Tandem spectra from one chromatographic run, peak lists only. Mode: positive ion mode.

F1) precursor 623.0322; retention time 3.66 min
184.074 16
248.981 16
269.930 15
289.943 25
351.959 22
372.114 16
373.973 18
382.999 17
393.971 29
394.079 17
411.983 23
414.478 16
415.975 23
455.976 25
475.993 24
476.001 21
477.989 38
494.774 16
540.008 89
541.008 17
558.016 26
623.032 100

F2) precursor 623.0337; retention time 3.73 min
115.089 12
231.097 18
331.954 13
332.949 13
352.955 12
355.077 11
375.165 11
378.975 13
413.971 12
415.967 17
416.959 12
425.493 23
455.986 23
475.996 31
477.990 16
496.008 13
540.004 78
541.010 19
558.017 20
558.970 14
621.211 13
623.029 100

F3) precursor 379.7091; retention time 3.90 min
106.065 14
140.092 18
153.135 14
156.140 56
157.140 15
172.119 14
183.119 17
183.150 100
189.069 14
197.130 15
199.132 22
217.134 23
221.078 15
227.116 14
228.104 23
236.119 17
239.131 14
245.129 31
246.132 14
308.107 18
317.143 16
353.016 14

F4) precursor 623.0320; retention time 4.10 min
88.981 14
125.079 11
199.015 12
202.100 14
215.099 14
216.100 24
243.082 11
270.921 11
393.967 30
413.975 22
415.974 14
455.986 22
475.987 18
477.991 25
494.004 12
540.004 100
540.091 11
541.005 27
558.026 15
583.772 13
609.877 12
623.034 72

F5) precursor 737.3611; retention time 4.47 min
115.036 58
115.057 14
132.006 19
176.935 14
187.107 13
199.068 14
233.189 13
234.116 14
245.110 17
297.128 14
299.164 12
330.192 13
365.103 15
444.895 16
480.272 13
611.145 16
628.854 15
644.010 100
645.014 25
649.682 14
659.880 14
672.151 17

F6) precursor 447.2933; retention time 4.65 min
82.942 9
99.054 9
108.045 9
121.065 9
129.076 12
136.068 13
139.075 9
147.042 9
149.071 10
170.129 9
172.124 11
173.129 9
175.036 9
230.090 16
237.131 10
245.119 9
257.066 11
315.058 10
336.110 9
362.691 10
365.015 9
447.292 100

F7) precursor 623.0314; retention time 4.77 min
184.986 10
274.288 11
312.010 13
331.955 17
333.954 15
334.939 11
351.958 14
393.970 43
395.957 16
413.982 15
435.985 10
437.688 11
455.993 16
475.996 18
477.787 10
477.990 17
479.976 10
538.012 17
540.006 88
541.017 13
558.019 28
623.030 100

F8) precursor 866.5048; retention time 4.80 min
91.058 13
120.085 16
170.083 11
307.371 13
343.176 12
344.175 13
345.963 11
355.200 15
442.529 12
455.269 12
473.271 100
474.227 11
474.281 20
572.339 12
593.339 13
644.000 35
644.032 23
645.004 11
682.913 10
752.066 13
759.317 12
803.849 10

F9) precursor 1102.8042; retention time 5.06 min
350.697 12
540.912 14
541.328 12
541.920 17
541.994 13
542.908 35
543.917 18
560.900 56
560.965 13
561.899 15
562.890 100
562.967 12
563.217 12
563.901 30
564.629 12
564.892 76
565.903 16
567.021 15
580.906 19
670.890 13
889.896 12
991.756 12

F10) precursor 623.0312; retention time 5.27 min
51.937 13
135.029 13
156.991 12
274.927 13
331.956 19
349.967 15
351.954 18
352.949 14
353.961 15
393.968 30
398.987 12
415.974 23
455.990 48
456.992 15
475.695 13
475.989 19
477.985 20
478.990 14
540.004 69
540.818 14
558.018 18
623.032 100

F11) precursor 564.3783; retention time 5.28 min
110.071 21
149.013 25
196.098 26
239.014 20
250.180 27
251.175 29
307.298 26
320.049 21
337.238 31
363.244 23
367.210 30
419.043 29
428.207 21
437.255 28
470.183 22
471.223 22
471.266 28
475.244 20
478.913 26
507.240 22
562.382 21
564.380 100

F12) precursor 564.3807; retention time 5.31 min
104.109 59
118.094 75
244.873 54
250.171 58
307.005 69
336.001 82
338.205 65
375.138 85
378.998 69
389.213 82
418.729 62
424.968 56
439.232 72
454.947 55
455.019 73
455.087 63
482.190 100
482.278 56
488.189 63
522.781 56
546.868 55
564.381 85

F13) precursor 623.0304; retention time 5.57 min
115.038 10
125.991 12
238.109 10
243.944 10
244.926 11
248.912 10
249.128 10
301.969 10
307.955 11
309.961 10
311.943 10
333.943 13
393.971 20
455.990 11
475.993 32
477.987 28
496.003 12
540.004 100
558.018 27
618.939 13
621.420 90
623.035 68

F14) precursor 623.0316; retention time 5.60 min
103.008 11
140.069 11
245.982 12
267.954 11
331.952 13
393.979 12
396.945 11
409.152 15
413.981 14
415.975 16
435.978 11
455.982 23
475.993 14
477.989 41
478.218 11
540.005 82
541.017 20
558.017 16
610.977 12
620.319 12
621.418 86
623.027 100

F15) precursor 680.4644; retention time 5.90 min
71.892 29
169.019 25
203.093 25
237.146 24
288.060 22
309.159 29
335.258 21
343.063 27
343.118 23
356.938 27
386.133 28
389.123 23
418.222 30
437.199 30
477.188 22
504.795 22
519.269 22
540.001 22
592.203 23
637.012 22
656.331 26
680.469 100

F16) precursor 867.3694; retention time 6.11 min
151.009 2
241.056 3
264.103 3
286.002 2
365.802 3
400.660 2
425.677 3
431.851 2
432.388 3
435.967 3
437.191 5
438.193 2
439.873 3
453.166 100
453.247 4
454.171 23
454.225 3
455.165 14
457.286 2
493.297 2
756.974 3
777.046 2

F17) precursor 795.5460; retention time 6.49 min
117.087 20
147.112 18
218.068 16
282.266 15
297.193 19
323.158 16
324.159 17
337.091 23
371.167 15
411.190 15
416.123 15
439.074 15
472.255 15
473.201 26
496.278 15
542.320 15
663.332 16
675.128 17
675.697 20
679.023 18
775.004 15
795.542 100

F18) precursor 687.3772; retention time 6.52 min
74.953 11
97.097 10
105.115 12
199.183 10
203.003 12
219.026 9
261.149 9
276.961 11
282.280 13
301.182 9
317.166 9
323.197 9
335.159 14
353.166 12
358.226 11
371.170 11
409.147 10
409.191 100
409.248 11
410.200 21
410.275 12
549.587 9

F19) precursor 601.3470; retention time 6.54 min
111.119 13
135.116 12
155.074 12
209.094 11
209.851 12
210.079 12
236.039 10
247.037 12
248.254 11
282.282 27
285.015 10
300.292 11
317.193 10
321.160 11
322.274 23
323.159 100
323.226 10
324.161 33
335.214 10
371.155 10
423.220 10
483.245 22

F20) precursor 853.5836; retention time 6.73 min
104.106 18
117.091 16
175.131 12
184.070 12
233.171 14
281.782 13
314.687 14
354.156 16
399.380 14
408.228 15
424.066 12
456.967 13
459.244 18
518.200 13
518.321 44
519.330 17
520.332 12
566.982 16
577.525 14
619.255 12
796.443 12
853.586 100

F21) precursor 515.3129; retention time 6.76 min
58.054 5
104.108 35
146.980 6
156.006 3
164.990 4
213.916 4
221.116 3
225.107 4
313.272 10
344.168 4
359.186 3
378.711 5
415.211 4
415.242 4
425.160 3
432.264 4
438.199 4
441.133 5
459.247 100
460.250 15
505.607 4
515.315 5

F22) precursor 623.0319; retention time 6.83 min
107.000 19
115.965 16
206.967 16
290.927 16
291.987 23
373.970 16
393.973 53
413.977 16
455.979 36
475.994 31
477.992 27
481.222 16
504.602 16
540.010 100
542.016 18
558.012 33
559.022 18
602.048 19
603.068 24
619.351 23
620.384 19
623.033 99

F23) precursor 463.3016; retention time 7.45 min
127.979 8
132.042 6
171.056 9
184.077 13
250.137 7
263.983 8
264.271 8
285.287 7
294.165 7
334.116 6
337.175 6
353.221 7
357.223 6
362.801 8
380.144 6
381.285 9
393.188 6
407.249 6
420.277 6
460.266 6
461.320 12
463.302 100

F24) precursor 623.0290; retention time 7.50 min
119.092 19
184.075 30
209.146 22
265.271 23
289.946 27
311.701 18
312.010 20
319.223 45
331.219 20
393.966 19
396.992 21
402.688 18
413.973 38
415.977 23
457.984 19
475.991 27
477.992 24
526.268 18
540.002 58
558.019 35
619.430 20
623.032 100

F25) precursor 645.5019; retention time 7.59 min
137.062 9
193.977 7
195.003 7
227.128 8
253.075 7
265.102 8
306.243 8
323.251 19
324.263 7
345.098 8
345.237 100
346.242 37
347.219 12
349.250 7
349.283 14
350.305 7
351.309 7
358.276 8
474.218 8
507.330 7
585.358 8
612.610 7

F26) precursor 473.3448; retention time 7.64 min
123.086 10
163.013 8
171.062 7
190.120 8
193.119 9
210.116 8
213.077 13
247.205 10
257.098 11
281.138 13
283.279 10
293.095 8
301.126 10
334.967 8
344.732 8
360.133 10
407.329 7
414.251 10
416.280 9
431.224 9
451.253 7
473.343 100

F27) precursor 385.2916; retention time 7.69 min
93.068 9
108.091 8
160.082 6
194.043 9
209.130 9
214.985 8
215.028 7
224.115 5
283.265 7
311.189 10
322.090 6
324.323 24
325.323 6
327.072 6
328.072 12
331.313 9
341.319 5
366.182 6
369.121 9
383.237 8
383.266 6
385.292 100

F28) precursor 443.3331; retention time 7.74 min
79.055 11
110.065 10
113.061 9
126.059 10
129.071 12
165.089 17
168.105 9
175.113 10
188.111 9
194.116 34
212.125 16
230.064 11
283.267 23
284.261 25
300.289 10
311.322 12
340.320 10
341.326 17
371.164 9
395.394 10
441.413 10
443.335 100

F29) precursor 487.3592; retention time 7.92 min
110.076 8
119.092 7
130.065 6
149.018 8
151.110 7
152.013 7
158.977 9
174.078 8
229.245 6
242.122 9
246.144 6
265.892 8
285.199 8
305.165 6
325.140 6
343.221 8
356.198 6
395.165 7
412.246 7
466.243 6
472.324 7
487.358 100

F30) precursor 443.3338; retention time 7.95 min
80.949 7
106.118 8
107.051 11
142.937 8
152.118 7
163.107 8
163.132 8
184.071 8
198.916 7
208.144 7
226.945 9
253.069 7
258.042 8
279.272 6
282.273 7
340.323 13
347.347 7
359.134 7
401.174 10
405.485 9
441.337 8
443.333 100

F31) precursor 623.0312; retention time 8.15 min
75.058 20
164.960 17
259.914 16
282.280 22
292.925 19
302.169 15
345.109 16
358.050 18
394.987 16
395.339 18
413.970 17
415.972 18
454.362 16
456.861 16
475.995 26
476.042 17
477.990 32
496.092 16
540.009 50
541.036 16
602.065 17
623.029 100

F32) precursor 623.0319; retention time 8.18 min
95.085 20
150.100 29
186.965 24
228.001 21
250.914 22
265.144 21
305.186 21
332.958 23
333.955 34
358.976 21
375.935 24
439.457 22
455.986 27
477.987 53
520.243 21
522.267 22
540.001 100
558.018 72
559.087 21
618.964 25
619.359 20
623.035 90

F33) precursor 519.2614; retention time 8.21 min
147.114 11
220.128 7
241.038 10
241.161 8
245.007 8
248.163 7
251.046 9
252.105 7
253.205 9
304.815 9
307.112 18
308.119 8
362.968 11
363.160 12
364.174 7
391.314 7
404.166 7
404.198 9
407.161 8
419.275 7
457.184 10
519.262 100

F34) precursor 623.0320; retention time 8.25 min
99.988 20
166.127 20
177.968 26
184.076 23
235.133 21
249.898 20
264.269 55
287.966 26
303.997 21
316.234 23
327.198 21
329.958 20
393.981 40
451.392 20
456.016 22
477.993 55
496.001 37
540.010 74
558.013 29
559.023 46
603.034 21
623.037 100

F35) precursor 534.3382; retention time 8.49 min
86.999 12
109.102 11
110.945 9
123.119 11
158.054 11
189.056 9
204.177 14
222.108 16
282.278 11
283.174 11
291.166 10
294.223 11
306.202 10
337.168 12
363.170 11
366.175 12
422.216 37
423.224 10
479.262 11
500.249 13
532.399 13
534.340 100

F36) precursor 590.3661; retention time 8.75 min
135.116 16
156.101 18
232.134 20
234.148 20
244.138 26
260.125 22
262.142 22
280.155 41
281.138 16
282.166 20
347.158 16
357.208 16
358.198 33
418.220 28
419.210 31
478.233 22
512.356 19
528.329 23
530.343 65
531.345 25
588.345 28
590.363 100

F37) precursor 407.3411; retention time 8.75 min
86.095 6
97.103 6
98.095 6
124.996 6
145.101 7
146.024 6
164.139 6
182.088 7
184.078 13
184.891 7
195.097 6
196.109 8
226.053 7
229.031 6
243.202 5
262.113 7
264.271 13
295.233 8
297.183 6
359.736 5
405.193 7
407.342 100

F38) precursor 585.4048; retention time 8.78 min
109.106 13
123.119 16
188.142 21
190.160 16
216.139 19
234.146 43
244.133 27
260.136 24
262.147 35
278.137 14
280.152 100
281.142 21
298.179 14
336.221 13
337.234 14
340.175 13
354.228 18
397.364 23
421.251 34
422.255 26
528.331 14
583.379 14

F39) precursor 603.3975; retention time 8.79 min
95.090 14
117.091 16
120.969 14
155.010 14
173.096 16
195.104 15
239.094 20
280.216 15
291.159 14
333.138 27
335.201 17
353.240 15
361.207 27
390.218 15
397.360 14
409.275 18
431.254 17
491.273 16
521.395 19
543.375 38
550.412 16
603.395 100

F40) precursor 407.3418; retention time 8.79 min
107.087 8
125.003 8
159.034 10
162.088 9
166.068 12
182.087 17
184.083 20
185.078 8
188.057 9
189.091 10
190.093 9
195.089 9
196.106 8
209.080 9
210.111 9
237.143 8
251.153 8
273.226 9
352.348 10
359.794 8
388.296 8
407.343 100

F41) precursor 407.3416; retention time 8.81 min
111.081 9
120.083 9
135.114 9
149.025 9
153.093 11
163.099 8
177.094 10
182.082 26
183.093 8
184.079 19
194.121 11
195.091 10
219.141 9
223.099 8
237.131 9
264.264 17
289.888 8
295.206 10
312.807 10
316.227 9
405.251 8
407.342 100

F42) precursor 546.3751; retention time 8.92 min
95.085 7
97.869 8
195.067 8
203.105 7
225.075 19
233.171 7
253.110 7
255.230 7
258.150 7
264.164 7
276.160 10
304.156 7
322.128 9
328.166 8
336.179 7
434.250 19
434.296 7
435.253 25
436.243 12
508.369 7
544.385 8
546.375 100

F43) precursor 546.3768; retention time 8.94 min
125.079 10
157.059 10
161.059 10
164.076 10
235.133 17
242.097 10
242.128 10
251.194 10
297.228 10
304.117 15
319.182 10
322.123 21
377.193 15
380.136 10
432.289 10
434.249 44
437.219 18
489.305 12
499.289 10
527.340 11
538.099 10
546.375 100

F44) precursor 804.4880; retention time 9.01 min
104.104 6
116.083 4
125.000 5
140.962 5
183.825 4
184.074 100
185.074 8
186.083 4
203.137 6
264.264 5
305.141 5
357.174 5
463.291 4
572.439 4
632.343 4
643.378 4
665.509 5
685.456 5
727.474 4
801.465 4
802.510 5
804.477 34

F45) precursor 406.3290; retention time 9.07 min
125.067 76
133.102 47
145.108 59
157.041 61
158.062 72
169.073 99
184.074 100
195.091 80
196.095 45
204.100 88
205.144 60
211.042 75
228.127 67
232.131 64
263.212 49
264.271 75
290.007 56
327.032 72
346.314 73
351.233 53
360.321 59
389.303 52

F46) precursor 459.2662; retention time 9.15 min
95.087 15
161.130 21
170.176 14
203.119 16
217.057 13
229.089 14
250.136 17
263.048 12
265.271 16
270.189 16
291.077 100
292.078 19
347.140 30
348.144 36
360.326 12
384.054 13
399.190 13
403.200 29
404.210 14
421.513 14
425.374 14
459.261 13

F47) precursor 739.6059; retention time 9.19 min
97.105 9
164.009 24
178.124 10
181.154 8
184.075 42
205.198 8
248.874 8
311.319 9
381.298 100
382.301 16
385.168 9
415.224 12
536.503 9
577.521 15
578.523 11
599.504 15
601.517 24
658.422 18
678.433 10
682.471 20
697.482 13
736.572 9

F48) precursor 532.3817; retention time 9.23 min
100.074 15
108.052 16
121.069 14
123.084 14
161.110 14
165.054 15
167.068 27
175.043 14
177.057 16
193.051 16
213.075 100
214.080 20
242.283 15
251.153 14
272.146 17
289.117 16
304.227 14
307.125 15
331.239 22
419.247 15
423.200 27
475.320 14

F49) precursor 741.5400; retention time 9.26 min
98.105 16
111.119 21
120.966 32
120.984 19
164.010 62
184.074 32
239.239 21
333.178 17
381.290 16
413.261 16
532.502 18
558.489 49
559.506 18
575.503 22
577.524 51
599.502 29
600.499 17
601.513 37
603.534 100
604.529 44
682.473 24
697.477 22

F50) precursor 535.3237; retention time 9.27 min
96.888 11
149.065 10
165.060 15
175.118 12
177.059 12
193.051 24
198.093 11
211.061 11
213.075 13
248.129 19
264.268 100
282.279 46
306.090 11
365.191 20
376.086 10
420.240 13
424.212 12
475.295 12
477.312 11
478.340 10
495.261 12
535.327 27

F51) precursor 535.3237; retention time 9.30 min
120.061 16
121.061 15
138.069 19
165.056 20
193.055 22
195.073 15
204.140 20
211.062 20
213.076 31
220.133 24
237.226 16
250.142 19
264.138 15
264.269 100
279.963 16
282.281 19
344.220 16
363.182 24
423.206 18
475.304 17
476.307 17
535.318 25

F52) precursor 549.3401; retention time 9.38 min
57.012 18
137.116 19
155.183 17
165.058 22
167.071 39
180.112 16
183.060 20
184.070 21
185.079 100
194.118 16
258.295 17
264.270 76
265.072 31
282.274 24
298.346 18
376.185 21
411.380 23
437.212 21
439.233 46
489.324 26
491.345 22
549.338 87

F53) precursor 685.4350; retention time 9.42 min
127.148 11
135.024 12
161.135 14
172.030 11
184.074 11
218.212 12
233.174 13
275.072 11
279.268 13
280.276 10
307.186 12
315.160 12
368.213 11
377.231 11
400.322 11
405.353 11
431.265 12
470.287 13
628.480 11
630.445 11
676.197 12
685.433 100

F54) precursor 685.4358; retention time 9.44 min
89.060 14
92.056 8
98.056 8
117.091 9
137.144 9
177.120 9
184.077 17
206.130 8
229.088 10
249.128 9
308.205 8
327.226 9
351.162 9
351.188 8
388.217 9
409.704 10
422.333 8
447.305 7
546.692 8
549.473 12
663.552 10
685.434 100

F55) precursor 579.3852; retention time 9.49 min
80.954 10
116.838 15
149.134 11
195.105 10
264.264 16
293.149 12
341.354 10
353.117 14
355.166 10
362.286 12
371.175 11
373.165 10
437.400 13
447.236 13
465.244 36
466.247 26
467.261 29
495.281 10
559.350 10
576.383 17
577.372 61
579.383 100

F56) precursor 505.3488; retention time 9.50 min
83.086 17
107.089 11
184.070 9
193.155 9
195.141 13
202.108 9
213.135 11
221.223 11
226.110 9
231.154 11
247.052 10
335.327 9
365.308 9
383.364 10
393.221 14
394.221 13
445.326 14
463.384 11
502.318 9
503.276 16
503.402 10
505.347 100

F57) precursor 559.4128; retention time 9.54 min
149.059 11
153.094 14
169.085 17
177.088 100
178.096 29
193.120 15
195.066 15
197.082 19
199.099 16
223.061 25
223.111 13
241.084 13
281.173 17
309.200 20
337.232 25
347.136 16
403.202 21
404.198 14
413.290 12
441.328 13
459.260 12
515.338 13

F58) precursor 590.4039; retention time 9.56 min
110.107 12
115.963 12
177.087 27
219.176 15
237.146 14
257.181 12
309.203 13
310.314 17
311.293 17
332.190 12
366.172 16
370.146 13
421.252 12
439.382 12
478.209 12
478.281 23
479.274 21
519.341 12
548.394 13
587.392 16
588.548 13
590.403 100

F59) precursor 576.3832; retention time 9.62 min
105.070 31
109.105 35
117.089 33
157.122 48
175.135 48
177.111 47
188.106 39
210.116 35
221.134 32
226.155 33
233.177 42
239.051 45
241.073 41
271.254 32
377.198 31
401.337 31
515.338 50
537.307 39
538.325 38
573.552 33
574.512 97
576.375 100

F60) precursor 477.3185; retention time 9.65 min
105.135 13
123.117 37
133.086 11
133.109 12
135.116 11
153.056 38
154.064 19
155.084 12
161.138 14
171.063 11
176.156 14
178.135 11
180.138 13
182.104 14
193.045 12
236.130 12
311.329 11
312.958 12
341.294 11
365.192 46
367.193 13
477.319 100

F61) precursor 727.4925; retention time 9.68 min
184.073 59
288.158 14
288.195 21
293.167 17
306.172 49
324.179 30
334.196 14
348.177 26
361.212 58
363.229 21
366.190 62
379.214 27
388.248 49
555.342 13
560.391 21
589.515 43
591.534 18
667.457 15
685.433 52
686.434 32
725.468 19
727.485 100

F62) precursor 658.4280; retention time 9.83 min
124.054 14
184.077 18
216.173 10
251.096 9
267.082 14
282.296 12
299.150 11
355.189 11
358.160 13
378.185 10
413.281 13
488.302 10
498.363 10
499.822 12
559.515 10
581.408 10
591.394 11
599.424 15
614.606 10
655.465 14
656.473 24
658.429 100

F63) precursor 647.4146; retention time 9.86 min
81.074 20
253.147 17
260.162 18
263.130 37
264.128 17
264.270 100
281.139 28
282.276 30
306.136 16
324.152 14
336.212 23
343.166 14
379.228 16
426.208 15
475.264 17
534.315 14
535.284 17
538.340 30
562.429 17
587.392 18
645.436 21
647.419 35

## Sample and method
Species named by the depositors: Homo sapiens
Mass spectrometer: maXis
Preparation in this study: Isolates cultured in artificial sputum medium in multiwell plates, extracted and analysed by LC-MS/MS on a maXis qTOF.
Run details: material: culture; medium: artificial sputum medium
Dataset: CF Strains ASM Media
Tags: Cystic Fibrosis, isolates, pathogen
Repository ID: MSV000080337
